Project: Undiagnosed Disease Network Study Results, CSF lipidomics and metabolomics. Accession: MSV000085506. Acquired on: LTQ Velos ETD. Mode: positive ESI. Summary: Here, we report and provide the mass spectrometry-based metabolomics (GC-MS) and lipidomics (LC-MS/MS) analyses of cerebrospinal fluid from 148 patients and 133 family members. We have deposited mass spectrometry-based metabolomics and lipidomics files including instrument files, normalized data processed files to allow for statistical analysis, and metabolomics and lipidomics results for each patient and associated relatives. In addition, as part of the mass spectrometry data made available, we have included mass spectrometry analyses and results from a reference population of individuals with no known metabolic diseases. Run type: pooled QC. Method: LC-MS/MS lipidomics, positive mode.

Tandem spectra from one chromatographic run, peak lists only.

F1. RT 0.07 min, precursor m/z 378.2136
97.0649 = 82
99.0440 = 100
118.0296 = 46
141.0915 = 60
204.9143 = 43
220.8894 = 47
289.3088 = 43
360.1133 = 97

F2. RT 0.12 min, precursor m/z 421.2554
94.9495 = 45
107.9316 = 40
113.1122 = 49
123.0802 = 100
164.9233 = 35
164.9285 = 36
166.9549 = 38
168.9251 = 38
175.8951 = 42
307.9397 = 50
313.2639 = 47
333.2329 = 59
361.1984 = 47
385.2296 = 48

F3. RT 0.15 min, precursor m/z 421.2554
205.1562 = 9
307.0742 = 10
333.1807 = 10
343.0593 = 9
347.1342 = 14
359.2197 = 14
361.1197 = 48
363.0030 = 21
375.1341 = 11
377.1537 = 14
385.1947 = 26
386.2132 = 16
403.1574 = 100
404.1692 = 36

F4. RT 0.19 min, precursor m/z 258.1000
199.2086 = 3
211.9082 = 3
213.0616 = 6
216.8690 = 2
223.2107 = 7
240.1122 = 29
241.1309 = 100

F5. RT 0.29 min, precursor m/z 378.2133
95.0412 = 14
97.1260 = 34
99.0413 = 21
111.0977 = 17
141.1211 = 22
157.1314 = 23
248.0822 = 21
292.9674 = 20
318.1906 = 24
320.1381 = 24
337.2436 = 17
343.1544 = 26
360.2382 = 73
361.1585 = 100

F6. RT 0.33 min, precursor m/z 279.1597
111.0442 = 7
123.0806 = 13
137.0965 = 8
149.0238 = 37
191.1038 = 7
191.1438 = 7
219.1020 = 7
221.1171 = 11
233.1166 = 8
233.1538 = 10
243.1387 = 13
261.1102 = 11
261.1486 = 17
279.1579 = 100

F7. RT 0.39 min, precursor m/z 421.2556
123.0741 = 11
233.2041 = 8
301.1979 = 8
333.2510 = 9
359.1271 = 8
361.0894 = 44
363.1204 = 17
375.2993 = 14
377.1703 = 9
385.3025 = 12
386.1926 = 9
393.2691 = 11
403.2498 = 100
404.1844 = 25

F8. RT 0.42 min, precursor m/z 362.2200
99.0296 = 18
113.0881 = 9
123.1208 = 5
157.0513 = 11
169.2089 = 5
181.1840 = 5
243.1755 = 5
299.1636 = 6
302.1366 = 10
303.1062 = 6
326.1615 = 7
327.2193 = 18
344.2243 = 29
345.1826 = 100

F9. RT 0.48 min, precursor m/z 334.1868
97.0542 = 33
99.0888 = 15
101.1301 = 34
109.1158 = 13
113.0512 = 16
115.0770 = 17
149.0624 = 20
167.0655 = 17
169.1116 = 29
171.0801 = 40
299.1142 = 18
316.1976 = 25
317.1371 = 100
334.1826 = 24

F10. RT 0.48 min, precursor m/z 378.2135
97.0652 = 100
99.0444 = 65
108.8521 = 36
123.0805 = 52
125.8857 = 33
131.0690 = 56
205.7986 = 46
207.8298 = 35
224.9035 = 34
303.9858 = 36
360.1123 = 80
360.1866 = 44

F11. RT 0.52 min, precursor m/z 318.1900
97.1300 = 14
99.0516 = 14
101.1093 = 5
113.0769 = 4
115.1295 = 6
127.1479 = 4
155.1699 = 5
157.0713 = 27
169.1301 = 10
241.1700 = 5
243.1630 = 10
283.1983 = 11
300.1931 = 18
301.1211 = 100

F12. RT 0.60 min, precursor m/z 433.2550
141.1634 = 14
271.1421 = 15
275.1702 = 14
289.1751 = 22
303.0286 = 16
320.9679 = 44
322.8698 = 34
345.1794 = 32
359.1668 = 15
373.1783 = 35
375.1235 = 35
389.1745 = 18
415.1750 = 100
416.2883 = 94

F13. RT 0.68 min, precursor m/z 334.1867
97.0263 = 32
99.0897 = 17
101.0258 = 31
109.0946 = 17
111.1014 = 14
112.9977 = 29
115.0574 = 22
149.1393 = 21
157.0565 = 17
169.0653 = 29
171.0701 = 34
299.0504 = 21
316.1399 = 22
317.1151 = 100

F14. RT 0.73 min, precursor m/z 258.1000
182.1498 = 2
198.1726 = 4
213.1729 = 7
216.1924 = 3
223.0786 = 11
240.1195 = 15
241.1030 = 100

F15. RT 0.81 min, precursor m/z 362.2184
97.1255 = 10
99.1271 = 10
113.1398 = 8
123.1335 = 6
157.0167 = 7
215.1951 = 5
232.2342 = 4
302.1312 = 9
303.1171 = 5
317.2668 = 4
319.0997 = 9
327.2598 = 10
344.1510 = 15
345.1852 = 100

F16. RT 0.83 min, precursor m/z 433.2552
275.1357 = 23
313.2238 = 16
320.8382 = 29
322.9627 = 17
345.2528 = 11
373.1180 = 33
375.2733 = 13
387.2585 = 19
389.1147 = 15
391.4175 = 12
397.2161 = 16
398.1959 = 13
415.2340 = 100
416.2883 = 93

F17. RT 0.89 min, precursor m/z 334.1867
97.0343 = 31
99.0431 = 18
101.0788 = 34
109.0929 = 22
113.1056 = 25
115.1488 = 26
123.1404 = 20
149.0329 = 25
167.1387 = 22
169.1771 = 31
171.0841 = 32
299.1513 = 20
316.2097 = 20
317.1541 = 100

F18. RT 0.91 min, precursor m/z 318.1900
97.0729 = 12
99.0199 = 17
101.1095 = 6
109.0977 = 5
113.0223 = 5
114.9901 = 6
123.0299 = 5
125.0692 = 5
157.0955 = 32
169.1029 = 11
243.1380 = 7
283.1328 = 13
300.1913 = 11
301.1122 = 100

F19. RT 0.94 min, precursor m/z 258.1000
114.0994 = 3
198.0447 = 4
211.9906 = 5
213.2219 = 4
222.9658 = 12
239.9739 = 21
241.1952 = 100

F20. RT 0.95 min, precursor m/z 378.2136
97.0649 = 57
99.0440 = 100
101.0599 = 85
106.9882 = 35
115.0757 = 50
123.0809 = 56
141.0914 = 43
159.1044 = 34
159.1125 = 27
225.8545 = 35
240.1748 = 41
257.8058 = 33

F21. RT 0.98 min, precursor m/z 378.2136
95.1296 = 16
97.0647 = 22
99.0891 = 34
110.9752 = 14
113.1367 = 28
115.0644 = 17
123.1086 = 14
155.0627 = 16
157.0235 = 15
248.1391 = 31
318.0771 = 21
343.1375 = 38
360.3360 = 100
361.2172 = 78

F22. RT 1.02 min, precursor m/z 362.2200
97.0652 = 8
99.0675 = 12
113.0245 = 9
123.0892 = 10
157.0532 = 16
285.1169 = 6
299.1711 = 5
303.0522 = 8
305.0867 = 7
319.0889 = 5
327.2677 = 13
344.1591 = 20
345.1252 = 100
362.2185 = 17

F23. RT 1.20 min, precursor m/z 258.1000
98.1359 = 2
175.2213 = 2
184.1060 = 3
198.1622 = 3
199.2506 = 2
200.0698 = 3
212.1783 = 8
213.1688 = 3
215.0382 = 3
217.1410 = 3
223.0940 = 11
239.9629 = 19
241.0952 = 100
241.7302 = 4

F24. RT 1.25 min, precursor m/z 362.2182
97.1108 = 10
99.1017 = 15
111.1401 = 7
113.0516 = 11
115.1303 = 6
157.0988 = 10
285.1303 = 7
299.1482 = 6
303.0846 = 6
325.8304 = 6
327.1437 = 25
343.9984 = 20
345.0956 = 100
362.2192 = 15

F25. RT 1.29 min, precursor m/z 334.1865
97.0578 = 28
99.0715 = 23
101.0500 = 39
109.1033 = 15
113.0211 = 19
115.1130 = 22
123.0797 = 15
149.0099 = 19
167.0522 = 22
169.0704 = 30
171.1487 = 27
299.1862 = 19
316.1836 = 25
317.1217 = 100

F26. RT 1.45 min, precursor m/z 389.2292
291.1678 = 16
301.0707 = 10
311.2796 = 11
315.1978 = 19
317.2120 = 9
327.1848 = 10
329.0091 = 21
333.0881 = 10
340.2187 = 9
343.2503 = 13
345.1702 = 8
353.2021 = 16
371.2073 = 84
372.2342 = 100

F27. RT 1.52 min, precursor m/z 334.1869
97.0568 = 47
99.0313 = 24
101.1069 = 32
109.0638 = 20
113.0677 = 25
115.0021 = 26
149.1109 = 23
157.1195 = 16
167.0559 = 26
169.0945 = 33
171.0991 = 43
299.1862 = 30
316.2724 = 27
317.1241 = 100

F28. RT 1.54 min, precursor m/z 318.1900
97.0816 = 11
99.0626 = 14
109.0634 = 6
113.1044 = 4
115.1408 = 4
127.0995 = 3
157.1089 = 32
169.0395 = 7
203.1435 = 3
241.1429 = 4
243.0976 = 6
283.0873 = 8
300.2290 = 10
301.0947 = 100

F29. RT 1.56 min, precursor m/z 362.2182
97.1236 = 10
98.9962 = 20
111.0915 = 6
123.1116 = 6
157.1664 = 14
285.1594 = 9
299.1596 = 7
301.9474 = 5
304.0585 = 5
304.9888 = 6
319.1487 = 5
327.2547 = 14
344.1155 = 25
345.0928 = 100

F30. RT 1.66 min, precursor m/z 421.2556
123.1340 = 9
265.1606 = 8
267.1264 = 7
321.2637 = 11
333.3004 = 9
347.2456 = 7
357.3089 = 11
361.1586 = 37
363.2142 = 23
377.3542 = 9
379.0986 = 8
385.3392 = 14
403.1949 = 100
404.2653 = 15
